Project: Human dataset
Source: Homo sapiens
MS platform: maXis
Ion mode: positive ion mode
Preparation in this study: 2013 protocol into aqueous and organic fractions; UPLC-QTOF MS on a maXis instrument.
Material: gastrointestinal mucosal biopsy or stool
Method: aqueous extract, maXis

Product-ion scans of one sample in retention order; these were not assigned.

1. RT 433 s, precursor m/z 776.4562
S (above 40% of base peak): m/z 180.1013,484.2791
M (10-40%): m/z 305.1850,359.1950,485.2812
W (below 10%): m/z 126.0930,181.1048,182.1057,286.1413,303.1671,306.1909,360.1977,470.2640,486.2849,489.2804,491.2964

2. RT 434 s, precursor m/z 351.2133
S (above 40% of base peak): m/z 351.2107
M (10-40%): m/z 107.0872,126.0513,135.1142,137.0294,139.0104,141.1304,173.1362,180.1028,191.1535,225.0547,229.1143,229.1365,234.1190,240.1137,241.1258,244.2043,265.1329,308.1198,316.2280,336.2803,349.2448

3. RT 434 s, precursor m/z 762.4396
S (above 40% of base peak): m/z 180.1011,470.2632
M (10-40%): m/z 168.0991,181.1036,286.1450,305.1867,345.1764,471.2695
W (below 10%): m/z 218.1196,287.1400,293.1780,293.2163,303.1677,314.1046,363.1280,424.2657,443.2650,453.2923,469.1920,473.3147,475.3340,476.3424

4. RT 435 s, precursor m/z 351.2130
S (above 40% of base peak): m/z 351.2135
M (10-40%): m/z 79.0162,105.0690,109.1063,121.1091,157.0994,171.1206,172.0774,173.1403,180.1004,188.1034,193.0957,199.1042,227.1029,242.0850,243.1110,261.1332,308.1250,309.1297,318.1423,349.1855,349.2838

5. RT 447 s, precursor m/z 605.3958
S (above 40% of base peak): m/z 309.2569,355.2619,392.2468,392.7489,401.2515,401.7528,410.2581
M (10-40%): m/z 310.2579,337.2514,356.2649,357.2772,373.2744,393.2451,402.2538,410.7598,411.2147,429.2294,447.2364,605.3987
W (below 10%): m/z 126.0930,227.1383,374.2796

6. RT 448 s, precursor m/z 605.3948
S (above 40% of base peak): m/z 309.2548,355.2617,373.2722,392.2448,400.2434,400.7452,401.2520,401.7516,409.2484,409.7506,410.2548,418.2517,426.2521,427.2138,445.2245
M (10-40%): m/z 371.2541,392.7432,410.7578,427.2526,429.2231,447.2375,605.3882

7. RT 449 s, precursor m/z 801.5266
S (above 40% of base peak): m/z 411.2504,413.2656
M (10-40%): m/z 412.2528,414.2687
W (below 10%): m/z 415.2699

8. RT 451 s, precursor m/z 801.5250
S (above 40% of base peak): m/z 411.2494,413.2644
M (10-40%): m/z 412.2531,414.2668
W (below 10%): m/z 355.2585,373.2719,415.2690,431.2755

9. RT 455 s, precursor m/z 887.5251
S (above 40% of base peak): m/z 180.1008,305.1852,430.2700,470.2618,595.3458
M (10-40%): m/z 181.1083,291.1689,303.1674,304.1711,306.1873,411.2514,413.2578,431.2703,471.2650,494.2922,495.3311,497.2621,499.3036,501.3154,593.3386,596.3484,597.3503

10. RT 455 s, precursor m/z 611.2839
S (above 40% of base peak): m/z 611.2849
W (below 10%): m/z 162.0540,180.1003,219.1095,263.1414,287.1492,301.1465,315.1497,316.1681,349.2008,425.2463,443.2361,467.2384,468.2496,550.3577,552.2747,553.2687,558.0176,593.3301,608.4777,609.3286,609.3953

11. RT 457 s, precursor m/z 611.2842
S (above 40% of base peak): m/z 611.2837
W (below 10%): m/z 166.0843,180.1044,194.1137,243.1390,253.1057,257.1607,269.1219,273.1533,317.1805,332.1165,356.2541,469.2491,538.2623,539.1722,552.2726,553.2685,583.2415,593.3284,595.3406,609.3317,609.3889

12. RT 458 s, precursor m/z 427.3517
S (above 40% of base peak): m/z 130.0866,149.0930,213.1590,285.1961,364.3204,395.2901,427.3495
M (10-40%): m/z 95.0863,107.0849,109.1015,135.1167,147.1179,159.1149,161.1343,169.1031,175.1484,196.1247,239.1729,282.1136,295.2018,353.2438,411.3552

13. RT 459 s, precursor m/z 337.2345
S (above 40% of base peak): m/z 337.2331
M (10-40%): m/z 83.0758,95.0889,121.0981,123.0402,141.0667,145.1002,156.1176,159.1250,161.1331,171.1050,180.1021,187.0568,195.0920,213.1624,215.1116,215.1875,225.0609,243.0862,262.1215,280.2639,335.2389

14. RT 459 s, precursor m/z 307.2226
S (above 40% of base peak): m/z 209.1079,216.1136,246.1243,276.1338
M (10-40%): m/z 137.0676,180.0996,187.0568,202.1021,210.1131,217.1193,223.1200,226.1419,228.1170,231.1251,232.1109,235.1239,236.1346,237.1209,247.1321,255.1289,277.1406,291.1922

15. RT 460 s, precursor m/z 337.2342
S (above 40% of base peak): m/z 337.2322
M (10-40%): m/z 95.0868,103.0564,107.0832,157.1039,159.1198,175.1455,179.0653,180.1021,206.0464,224.0588,280.2627,335.2298
W (below 10%): m/z 49.9933,117.0730,166.0919,181.0977,183.1254,209.1283,234.2867,272.1823,334.2623

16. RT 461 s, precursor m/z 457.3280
S (above 40% of base peak): m/z 109.1027,133.1012,149.0948,165.0899,189.1621,201.1633,385.2936,410.3033,413.2661,414.2641,428.3069,455.3117,457.3247
M (10-40%): m/z 131.0858,145.1007,147.1181,161.1314,163.1477,175.1479,205.1962,283.2023,415.2799

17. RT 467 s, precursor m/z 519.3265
S (above 40% of base peak): m/z 517.3222,517.3820,519.3267
M (10-40%): m/z 159.1188,167.1125,175.1461,195.1386,209.1447,223.1673,241.1207,263.1671,413.2439,431.2393,449.2623,501.3210,516.3153,516.3674
W (below 10%): m/z 131.0845,143.0712,217.1540,219.1366,394.1955

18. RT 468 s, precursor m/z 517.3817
S (above 40% of base peak): m/z 517.3820
M (10-40%): m/z 487.3753,488.3753,515.3676
W (below 10%): m/z 159.1196,177.0841,257.1508,313.1779,317.2343,328.2279,394.1924,413.2296,429.2262,431.2429,432.2526,447.2332,449.2675,467.2652,489.3842,499.3567,514.3566,515.3007

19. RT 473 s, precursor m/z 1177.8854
S (above 40% of base peak): m/z 357.2805,358.2826
M (10-40%): m/z 339.2675,375.2893,785.5926,786.5947
W (below 10%): m/z 340.2714,357.9001,359.2844,376.2920,393.2993,767.5793,768.5825,787.5978

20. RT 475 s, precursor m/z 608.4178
S (above 40% of base peak): m/z 357.2773,431.2452
M (10-40%): m/z 358.2800,413.2347,429.2275,432.2501,447.2399,449.2554,450.2610
W (below 10%): m/z 135.1181,149.1323,175.1473,215.1761,261.1835,275.1975,339.2647,395.2236,402.2590,411.2635,430.2295,448.2431,467.2662

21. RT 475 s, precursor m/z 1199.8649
S (above 40% of base peak): m/z 415.2815
M (10-40%): m/z 413.2646,416.2843,433.2901,807.5706,808.5741
W (below 10%): m/z 414.2689,417.2859,434.2954,805.5553,809.5771

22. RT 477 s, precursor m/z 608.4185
S (above 40% of base peak): m/z 357.2773
M (10-40%): m/z 358.2799,413.2342,429.2293,431.2427,432.2496,447.2404,449.2546,450.2588
W (below 10%): m/z 109.1041,147.1185,149.1299,243.2040,247.1686,315.1280,339.2679,402.2603,411.2644,430.2339,465.2498,467.2674,606.3681

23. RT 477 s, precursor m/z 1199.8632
S (above 40% of base peak): m/z 415.2816
M (10-40%): m/z 413.2647,416.2831,807.5732,808.5730
W (below 10%): m/z 414.2691,417.2881,433.2913,434.2941,805.5558,809.5730

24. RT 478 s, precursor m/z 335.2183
S (above 40% of base peak): m/z 335.2189
M (10-40%): m/z 105.0696,120.9953,125.0279,131.0060,159.1181,163.0640,171.1237,177.1557,181.1245,182.0283,185.0724,190.0054,205.1479,217.0367,231.1718,240.1475,250.0394,257.1447,274.1611,291.2603,316.1152

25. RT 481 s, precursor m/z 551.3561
S (above 40% of base peak): m/z 180.1013
M (10-40%): m/z 136.1120,181.1037,259.1786
W (below 10%): m/z 124.0759,137.1162,138.0917,182.1119,260.1826,300.1822,301.1888,302.1900,303.1706,305.1833,341.1526,357.2782,426.2743,427.2756,511.3365,548.3200,549.2862,549.3615

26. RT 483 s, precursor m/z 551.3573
S (above 40% of base peak): m/z 180.1017
M (10-40%): m/z 136.1110,181.1053,259.1789
W (below 10%): m/z 122.0965,134.0999,217.2009,257.1623,259.1272,260.1841,277.2148,299.1741,300.1831,301.1822,305.1824,348.2285,413.2286,426.2722,427.2730,511.3404,549.3291,549.3680

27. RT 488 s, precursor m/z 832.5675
S (above 40% of base peak): m/z 299.2560,440.2742
M (10-40%): m/z 300.2603,357.2735,383.3322,422.2637,437.1921,441.2718,442.2781,443.2717,517.3110
W (below 10%): m/z 180.1014,216.0636,268.2604,339.2517,379.2228,413.2557,423.2631,438.1982,515.3273,517.3621,519.3191

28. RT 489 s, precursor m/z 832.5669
S (above 40% of base peak): m/z 299.2586,440.2731
M (10-40%): m/z 268.2624,300.2577,357.2778,358.2809,383.3283,384.3347,401.3421,422.2632,437.1925,441.2751,503.3686,519.3373
W (below 10%): m/z 305.1854,345.2841,379.2240,399.3234,438.1921,514.2854,521.3270,758.5215

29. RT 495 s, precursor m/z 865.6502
S (above 40% of base peak): m/z 191.1796,357.2767,455.3504
M (10-40%): m/z 147.1183,163.1448,189.1638,201.1616,219.1716,245.1938,247.1682,299.1378,339.2680,358.2805,409.3427,427.3555,437.3400,438.3300,456.3543,457.3610,471.2795,475.3048,475.3358

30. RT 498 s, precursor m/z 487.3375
S (above 40% of base peak): m/z 487.3361
M (10-40%): m/z 121.1016,139.1149,147.1145,159.1150,161.1307,163.1461,175.1073,187.1463,189.1627,191.1760,275.1986,323.2744,391.1559,409.3065,447.2004,467.3141,470.2760,472.3607,484.2950,484.3327,485.3181

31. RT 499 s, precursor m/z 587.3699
S (above 40% of base peak): m/z 587.3670
M (10-40%): m/z 130.0532,253.1915,263.2391,365.2668,558.0067,571.2733,584.2889,585.3378,585.3815
W (below 10%): m/z 147.1157,167.0868,217.0789,228.0694,259.1013,277.1273,326.1380,342.2459,413.2340,460.3438,514.2092,523.2938

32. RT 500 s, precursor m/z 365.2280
S (above 40% of base peak): m/z 365.2269
M (10-40%): m/z 135.0480,147.1249,161.1407,173.1291,317.1683,347.1299,363.2430
W (below 10%): m/z 91.0551,117.0696,119.0895,135.1138,159.1173,215.0533,222.1148,229.1367,240.1443,242.1501,248.1672,270.1472,276.0639,331.2515

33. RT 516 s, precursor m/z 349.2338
S (above 40% of base peak): m/z 165.0934,349.2338
M (10-40%): m/z 99.0454,124.0462,135.1192,137.0607,139.0835,167.0122,173.1338,177.0735,189.0063,191.0161,211.0301,218.0699,223.1457,227.0778,241.1943,265.1189,272.9709,298.9834,311.1853,347.2523

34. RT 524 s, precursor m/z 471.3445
S (above 40% of base peak): m/z 119.0862,123.1169,133.1002,135.1179,145.1000,147.1185,159.1148,161.1327,163.1457,173.1339,175.1483,177.1641,187.1465,189.1637,199.1478,201.1634,203.1755,205.1563,407.3300,425.3351,453.3289,471.3417

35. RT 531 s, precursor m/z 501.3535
S (above 40% of base peak): m/z 499.3719,501.3547
W (below 10%): m/z 64.0749,133.0997,247.1334,247.1613,264.2687,293.2029,329.1409,347.2610,357.2348,385.3017,413.1894,413.2354,415.3152,416.3170,431.2473,469.3519,470.3579,481.3436,483.3391,498.3576

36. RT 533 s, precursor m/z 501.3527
S (above 40% of base peak): m/z 499.3734,501.3527
M (10-40%): m/z 469.3578
W (below 10%): m/z 131.0826,149.1311,163.1122,173.1341,187.1431,188.0734,201.1679,203.0875,233.1568,259.2040,262.1540,279.1627,335.2583,347.2600,415.3167,431.2458,470.3703,481.3686,498.3516

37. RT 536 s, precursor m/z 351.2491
S (above 40% of base peak): m/z 351.2501
M (10-40%): m/z 291.2365,327.1847
W (below 10%): m/z 97.0708,102.9535,105.0704,109.0991,118.0753,132.0933,146.0720,159.0515,161.1316,187.0732,195.1422,230.0898,233.1550,239.1216,249.0553,261.0217,270.2356,280.2195,349.2301

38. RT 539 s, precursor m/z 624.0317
S (above 40% of base peak): m/z 622.0281
M (10-40%): m/z 540.0048
W (below 10%): m/z 393.9690,455.9878,475.9923,477.9877,558.0151,624.0322

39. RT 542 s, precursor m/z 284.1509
S (above 40% of base peak): m/z 210.1142,224.1289,254.1395
M (10-40%): m/z 188.0880,195.0910,196.0993,202.0983,203.1051,209.1083,217.1219,223.1054,225.1331,231.1375,233.1344,240.1218,245.1353
W (below 10%): m/z 201.0953,216.1163,218.1302,243.1375,247.1290,261.1455

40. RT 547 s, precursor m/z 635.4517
S (above 40% of base peak): m/z 337.2045,355.2154,366.2019
M (10-40%): m/z 147.0435,167.1040,180.1012,223.1055,293.2088,317.2033,319.1879,321.2372,338.2075,343.2233,348.2504,356.2162,357.2235,363.2198,367.2049,367.2841,373.2234,391.2113,563.2957

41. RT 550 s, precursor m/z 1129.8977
S (above 40% of base peak): m/z 359.2950
M (10-40%): m/z 341.2831,360.2971
W (below 10%): m/z 149.1327,177.1635,195.1373,209.1534,223.1685,245.2253,249.1834,263.1997,323.2722,342.2857,361.2993

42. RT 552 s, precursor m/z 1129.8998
S (above 40% of base peak): m/z 359.2951
M (10-40%): m/z 341.2831,360.2970
W (below 10%): m/z 149.1327,163.1478,169.1219,177.1634,191.1789,195.1375,209.1531,223.1683,245.2258,249.1841,263.2000,323.2723,342.2865,361.2992

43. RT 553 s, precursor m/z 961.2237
S (above 40% of base peak): m/z 359.2925
M (10-40%): m/z 149.1340,163.1451,223.1639,341.2839,357.2751,360.2954,375.2891,397.2345,399.2847,433.2600,451.2804,557.9016,587.2694,736.5530,755.5314,756.5328,757.5283,759.5121,773.5340,774.5401,791.5578

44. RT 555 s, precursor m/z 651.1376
S (above 40% of base peak): m/z 354.0262,372.0376
M (10-40%): m/z 261.9792,279.9910,321.2372,373.0422,465.0206
W (below 10%): m/z 233.9912,238.2235,269.0094,278.9864,280.9919,312.0107,322.2441,351.2494,353.2648,355.0298,355.1797,368.0045,369.0095,438.0493,649.4267

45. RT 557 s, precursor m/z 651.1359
S (above 40% of base peak): m/z 354.0262,372.0380
M (10-40%): m/z 261.9764,279.9884,355.0332,373.0396,465.0229,649.4455
W (below 10%): m/z 233.9930,250.9987,252.0074,255.0127,255.2293,260.9860,260.9956,269.0100,289.9901,312.0032,337.2085,351.2392,353.2625,466.0320

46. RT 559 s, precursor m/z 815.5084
S (above 40% of base peak): m/z 815.5094
M (10-40%): m/z 357.2777,431.2430,433.2649,449.2531
W (below 10%): m/z 339.2632,358.2781,359.2934,372.0463,375.2820,397.2659,398.2806,413.2332,414.2343,415.2476,439.2538,451.2719,452.2691,485.3258,487.3716,503.3378,504.3315

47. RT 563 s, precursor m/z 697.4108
S (above 40% of base peak): m/z 697.4106
W (below 10%): m/z 284.1642,319.2228,320.2272,321.2346,322.2387,323.1813,323.2495,339.2706,341.1904,345.1451,357.2756,359.2795,375.2473,376.2445,401.2663,449.2548,548.7784,639.4095,640.4157,694.4780,695.4503

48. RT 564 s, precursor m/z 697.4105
S (above 40% of base peak): m/z 697.4109
W (below 10%): m/z 244.0947,257.0997,315.1815,319.2214,320.2260,321.2331,323.1826,323.2583,341.1919,351.2480,353.2025,375.2442,402.2458,415.2474,433.2111,548.7803,611.3091,639.4019,640.4097,694.4708,695.4713

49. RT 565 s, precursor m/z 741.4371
S (above 40% of base peak): m/z 741.4370
W (below 10%): m/z 159.1183,161.1357,180.1020,209.1550,235.1617,257.1349,307.2318,319.2258,339.2127,357.2818,361.2799,369.2097,375.2478,415.2386,435.2942,443.3214,683.4301,684.4407,737.5115,738.4922,739.5190

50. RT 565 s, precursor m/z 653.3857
S (above 40% of base peak): m/z 653.3865
W (below 10%): m/z 169.0442,170.0862,227.0527,261.9786,279.9883,319.2247,354.0237,355.0266,355.1573,372.0370,373.0389,413.2325,415.2527,433.2614,465.0272,567.2736,595.3792,596.3846,650.4534

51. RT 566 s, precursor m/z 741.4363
S (above 40% of base peak): m/z 741.4384
W (below 10%): m/z 253.1359,279.2357,319.2227,320.2266,339.2674,353.1573,353.1967,357.2737,375.2523,406.1747,433.2477,447.2460,469.1632,577.3939,602.3174,683.4329,684.4145,737.5025,738.4997,739.4561,739.5093

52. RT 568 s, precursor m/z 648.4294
S (above 40% of base peak): m/z 319.2224,351.2502,353.2634
M (10-40%): m/z 103.0393,235.1142,247.2030,279.9884,291.2298,320.2251,349.2706,351.1597,352.2495,354.0275,372.0373,648.4260
W (below 10%): m/z 147.0669,165.0915,292.2365,321.2345,349.2261,353.1599,354.2646

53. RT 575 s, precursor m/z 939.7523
S (above 40% of base peak): m/z 639.4870
M (10-40%): m/z 339.2208,357.2310,640.4891
W (below 10%): m/z 340.2238,358.2342,375.2412,641.4916

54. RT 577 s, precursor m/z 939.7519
S (above 40% of base peak): m/z 639.4873
M (10-40%): m/z 339.2209,357.2309,640.4901
W (below 10%): m/z 340.2232,358.2332,375.2414,641.4918

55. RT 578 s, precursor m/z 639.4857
S (above 40% of base peak): m/z 339.2200,357.2299
M (10-40%): m/z 321.2097,322.2118,340.2222,358.2334,375.2403,639.4858
W (below 10%): m/z 323.2549,337.2686,341.2180,376.2438

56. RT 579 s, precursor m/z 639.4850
S (above 40% of base peak): m/z 339.2199,357.2303
M (10-40%): m/z 321.2095,322.2124,337.2657,340.2232,358.2325,375.2409,639.4852
W (below 10%): m/z 323.2558,323.2957,341.2144,341.2194,359.2311,361.2196,376.2439

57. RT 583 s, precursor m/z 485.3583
S (above 40% of base peak): m/z 485.3581
M (10-40%): m/z 321.2746
W (below 10%): m/z 133.1054,135.0804,135.1120,187.0359,187.0742,188.0697,192.0490,200.1221,205.1620,260.1399,313.2687,321.2039,322.2798,323.2867,339.2166,357.2331,383.9432,389.2729,482.3583,483.3328

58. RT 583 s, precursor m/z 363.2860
S (above 40% of base peak): m/z 321.2076,323.2438,339.2204,357.2301
M (10-40%): m/z 111.0801,121.0981,133.0292,139.0741,142.0779,151.0371,202.9842,299.1967,305.2302,316.7274,322.2137,324.2387,325.1917,340.2245,341.2474,343.2400,358.2259,363.2820

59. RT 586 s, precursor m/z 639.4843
S (above 40% of base peak): m/z 339.2200,357.2306
M (10-40%): m/z 321.2084,340.2229,355.2150,358.2333,375.2399,639.4854
W (below 10%): m/z 135.1163,149.1329,322.2107,323.2547,323.2927,337.2028,337.2656,341.2199,343.2215,356.2168,373.2260,374.2320,376.2451,637.4669

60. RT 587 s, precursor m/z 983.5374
S (above 40% of base peak): m/z 983.5389
W (below 10%): m/z 345.2377,385.1749,500.2550,500.7724,515.2560,522.3366,551.3436,593.3348,639.4824,640.4861,665.4658,679.4399,679.5189,680.4472,680.5243,681.4377,683.4511,684.4586,685.2961,685.3605,685.4435

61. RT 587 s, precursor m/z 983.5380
S (above 40% of base peak): m/z 983.5396
W (below 10%): m/z 339.2181,345.2348,357.2294,358.2321,383.1842,385.1734,485.3033,485.3579,505.3501,517.2683,639.4841,640.4910,641.4874,665.4512,679.5134,680.5085,681.4303,682.4303,683.4527,684.4513,980.6989

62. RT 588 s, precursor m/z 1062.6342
S (above 40% of base peak): m/z 1062.6349
W (below 10%): m/z 151.1105,186.0971,289.1682,333.2079,357.2309,435.2777,453.2558,465.2272,567.3034,639.4767,640.4785,665.7557,670.3802,697.3538,743.3273,760.5718,763.4808,765.3133,765.3826,1034.6345,1058.7043

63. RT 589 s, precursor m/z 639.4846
S (above 40% of base peak): m/z 337.2036,339.2199,355.2138,357.2285
M (10-40%): m/z 321.2062,338.2072,340.2216,343.2209,356.2188,358.2331,373.2234,375.2391,637.4679,639.4814
W (below 10%): m/z 322.2113,341.2216,361.2291,374.2298,376.2423,605.4572,621.4576,623.4764
